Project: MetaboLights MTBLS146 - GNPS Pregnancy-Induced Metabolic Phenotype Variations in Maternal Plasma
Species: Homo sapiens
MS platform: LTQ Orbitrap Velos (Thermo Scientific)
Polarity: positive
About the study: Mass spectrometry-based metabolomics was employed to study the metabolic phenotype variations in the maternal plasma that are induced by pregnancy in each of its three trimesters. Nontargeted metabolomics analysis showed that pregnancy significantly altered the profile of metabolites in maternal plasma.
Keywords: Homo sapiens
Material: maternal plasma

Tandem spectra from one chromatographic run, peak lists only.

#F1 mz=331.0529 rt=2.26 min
- intense (40-100%): 287.1301
- moderate (10-40%): 225.1349 269.0600
- faint (0-10%): 207.1299 273.1642 285.1272

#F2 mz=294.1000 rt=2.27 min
- intense (40-100%): 160.0827 161.0336
- moderate (10-40%): 132.0657 248.1242
- faint (0-10%): 133.0740 247.1041

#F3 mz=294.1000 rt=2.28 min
- intense (40-100%): 160.0926 161.0695
- moderate (10-40%): 132.0905 133.1020 248.1746
- faint (0-10%): 247.1520

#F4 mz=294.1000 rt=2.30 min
- intense (40-100%): 160.0561 161.0242
- moderate (10-40%): 132.1028
- faint (0-10%): 133.1047 247.1776 248.1397

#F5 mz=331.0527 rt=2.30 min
- intense (40-100%): 287.1587
- moderate (10-40%): 225.1039 269.1406
- faint (0-10%): 207.0432 251.2759 313.3281

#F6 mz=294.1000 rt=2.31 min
- intense (40-100%): 160.0692 161.0770
- moderate (10-40%): 132.1126
- faint (0-10%): 133.1120 247.1494 248.1590

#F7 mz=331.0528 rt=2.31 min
- intense (40-100%): 287.1676
- moderate (10-40%): 225.1902 269.0917
- faint (0-10%): 271.1579 273.2256

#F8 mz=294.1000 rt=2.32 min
- intense (40-100%): 160.0600 161.0392
- moderate (10-40%): 132.0864 248.1219
- faint (0-10%): 133.0630 247.1140

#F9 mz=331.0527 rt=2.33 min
- intense (40-100%): 287.2200
- moderate (10-40%): 225.0981 269.1510
- faint (0-10%): 273.2180

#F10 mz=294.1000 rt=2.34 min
- intense (40-100%): 160.0719 161.0289
- moderate (10-40%): 132.0989
- faint (0-10%): 133.0725 247.1068 248.1394

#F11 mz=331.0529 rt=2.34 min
- intense (40-100%): 287.0908
- moderate (10-40%): 225.0452 269.1697
- faint (0-10%): 251.0667 273.1606 313.3600

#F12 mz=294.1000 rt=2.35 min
- intense (40-100%): 160.0950 161.0626
- moderate (10-40%): 132.1057 248.1676
- faint (0-10%): 133.1053 247.1922

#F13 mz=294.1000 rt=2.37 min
- intense (40-100%): 160.0974 161.0828
- moderate (10-40%): 132.1311 248.1699
- faint (0-10%): 133.1096 247.1581

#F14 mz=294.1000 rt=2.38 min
- intense (40-100%): 160.0923 161.0350
- moderate (10-40%): 132.1021
- faint (0-10%): 133.0909 247.1194 248.1340

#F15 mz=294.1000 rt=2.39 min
- intense (40-100%): 160.0851 161.0675
- moderate (10-40%): 132.0861 248.1691
- faint (0-10%): 133.1013 247.1311

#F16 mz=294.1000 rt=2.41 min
- intense (40-100%): 160.0771 161.0546
- moderate (10-40%): 132.0968
- faint (0-10%): 133.0737 247.1000 248.1581

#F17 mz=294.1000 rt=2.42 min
- intense (40-100%): 160.0797 161.0428
- moderate (10-40%): 132.1191 248.1219
- faint (0-10%): 133.1061 247.1430

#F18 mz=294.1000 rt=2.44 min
- intense (40-100%): 160.0518 161.0656
- moderate (10-40%): 132.0708 248.1388
- faint (0-10%): 133.0871 247.1555

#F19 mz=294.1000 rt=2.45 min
- intense (40-100%): 160.0579 161.0268
- moderate (10-40%): 132.0706 248.1207
- faint (0-10%): 133.1015 247.1525

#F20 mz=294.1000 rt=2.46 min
- intense (40-100%): 160.0653 161.0530
- moderate (10-40%): 132.1204 133.0858 248.1681
- faint (0-10%): 247.1386

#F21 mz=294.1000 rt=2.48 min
- intense (40-100%): 160.0554 161.0535
- moderate (10-40%): 132.0735
- faint (0-10%): 133.0965 247.1314 248.1078

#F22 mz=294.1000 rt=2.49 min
- intense (40-100%): 160.0688 161.0850
- moderate (10-40%): 132.1050
- faint (0-10%): 133.0952 247.1212 248.1412

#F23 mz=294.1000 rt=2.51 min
- intense (40-100%): 160.0737 161.0586
- moderate (10-40%): 132.1131 248.1345
- faint (0-10%): 133.0991 247.1354

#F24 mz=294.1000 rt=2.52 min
- intense (40-100%): 160.0780 161.0782
- moderate (10-40%): 132.1084 248.1436
- faint (0-10%): 133.1021 247.1883

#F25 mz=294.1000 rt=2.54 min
- intense (40-100%): 160.0907 161.0767
- moderate (10-40%): 132.1049 133.1243 248.1401
- faint (0-10%): 247.1185

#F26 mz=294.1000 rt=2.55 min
- intense (40-100%): 160.0909 161.0846
- moderate (10-40%): 132.1196 133.1129 248.1729
- faint (0-10%): 247.1689

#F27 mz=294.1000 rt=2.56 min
- intense (40-100%): 160.0732 161.0582
- moderate (10-40%): 132.0866
- faint (0-10%): 133.0890 247.1008 248.1275

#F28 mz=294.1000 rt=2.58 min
- intense (40-100%): 160.0641 161.0470
- moderate (10-40%): 132.0915 248.1426
- faint (0-10%): 133.0769 247.1123

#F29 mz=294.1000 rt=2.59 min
- intense (40-100%): 160.0957 161.0866
- moderate (10-40%): 132.0948 133.1106 248.1619
- faint (0-10%): 247.1231

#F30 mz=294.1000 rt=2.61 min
- intense (40-100%): 160.1153 161.0912
- moderate (10-40%): 132.1204 248.1694
- faint (0-10%): 133.1256 247.1883
